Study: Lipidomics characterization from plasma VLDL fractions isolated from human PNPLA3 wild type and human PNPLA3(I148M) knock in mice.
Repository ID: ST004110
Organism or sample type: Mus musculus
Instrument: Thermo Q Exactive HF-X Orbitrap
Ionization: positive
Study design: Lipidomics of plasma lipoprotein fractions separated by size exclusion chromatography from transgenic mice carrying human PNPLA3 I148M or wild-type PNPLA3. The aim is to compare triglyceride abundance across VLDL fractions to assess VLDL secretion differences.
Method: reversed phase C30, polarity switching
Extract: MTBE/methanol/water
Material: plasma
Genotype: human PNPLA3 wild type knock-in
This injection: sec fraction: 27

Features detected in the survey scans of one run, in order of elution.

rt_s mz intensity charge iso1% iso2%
6 223.015 3.2e5 - - -
42 355.934 4.3e5 - - -
52 353.936 9.2e5 - - -
60 226.074 3.2e5 - - -
60 446.260 2.8e5 - - -
60 652.412 2.3e5 1 40 -
60 272.970 2.3e5 - - -
60 254.117 2.2e5 - - -
60 420.244 1.9e5 - - -
60 255.137 1.7e5 - - -
60 289.126 1.1e6 - - -
60 327.201 9.5e5 - - -
60 520.333 8.5e5 1 29 -
60 319.136 8.5e5 1 18 14
60 231.084 7.7e5 - - -
60 393.209 7.7e5 1 13 -
60 226.952 6.4e5 - - -
60 273.088 6.4e5 - - -
60 245.100 6.2e5 - - -
60 293.121 6.2e5 - - -
60 564.359 6.1e5 1 34 -
60 437.236 5.6e5 - - -
60 284.170 5.5e5 - - -
60 355.282 5.3e5 1 20 -
60 333.152 4.9e5 - - -
60 328.196 4.8e5 - - -
60 208.154 4.7e5 - - -
60 313.996 4.7e5 - - -
60 337.147 4.6e5 - - -
60 371.277 4.6e5 - - -
60 259.115 4.6e5 - - -
60 314.181 4.2e5 - - -
60 443.334 4.2e5 1 27 -
60 608.386 4.2e5 - - -
60 481.262 4.2e5 - - -
60 270.155 4.0e5 - - -
60 363.162 3.8e5 - - -
60 399.308 3.7e5 - - -
60 371.228 3.4e5 - - -
60 298.186 3.4e5 - - -
60 332.192 3.2e5 - - -
60 358.207 3.1e5 - - -
60 303.141 3.1e5 - - -
60 321.152 3.0e5 - - -
60 402.234 3.0e5 - - -
60 429.319 2.7e5 - - -
60 254.043 2.7e5 - - -
60 407.189 2.6e5 - - -
60 235.118 2.6e5 - - -
60 372.222 2.4e5 - - -
60 487.361 2.3e5 - - -
60 445.288 2.2e5 - - -
60 415.303 2.2e5 - - -
60 288.165 2.2e5 - - -
60 249.095 2.1e5 - - -
60 525.288 2.1e5 - - -
60 206.894 2.0e5 - - -
60 385.292 1.9e5 - - -
60 284.207 1.9e5 - - -
60 247.115 1.9e5 - - -
60 233.100 1.9e5 - - -
60 218.920 1.8e5 - - -
60 301.126 1.8e5 - - -
60 342.212 1.8e5 - - -
60 423.275 1.7e5 - - -
60 490.286 1.7e5 - - -
61 327.250 1.1e6 1 19 -
61 341.266 3.1e5 - - -
61 425.287 2.4e5 - - -
61 412.209 2.4e5 - - -
61 287.127 2.1e5 - - -
61 240.145 2.0e5 - - -
61 244.035 1.8e5 - - -
61 254.160 1.8e5 - - -
62 201.073 4.1e5 - - -
63 212.149 9.4e5 1 10 -
63 225.096 8.1e5 - - -
63 296.171 4.8e5 - - -
63 215.089 4.5e5 - - -
63 209.101 4.2e5 - - -
63 275.146 4.2e5 - - -
63 253.128 2.0e5 - - -
63 457.277 2.0e5 - - -
63 215.079 1.8e5 - - -
63 217.086 1.8e5 - - -
64 213.110 6.6e5 - - -
64 231.120 6.0e5 - - -
64 201.110 4.3e5 - - -
64 257.100 3.3e5 - - -
64 245.136 2.6e5 - - -
64 289.162 1.9e5 - - -
64 252.144 1.9e5 - - -
65 229.105 2.6e5 - - -
65 290.211 2.0e5 - - -
65 241.105 2.0e5 - - -
66 255.106 4.2e5 - - -
66 259.152 2.6e5 - - -
67 243.120 5.3e5 - - -
67 255.120 2.3e5 - - -
67 311.146 2.2e5 - - -
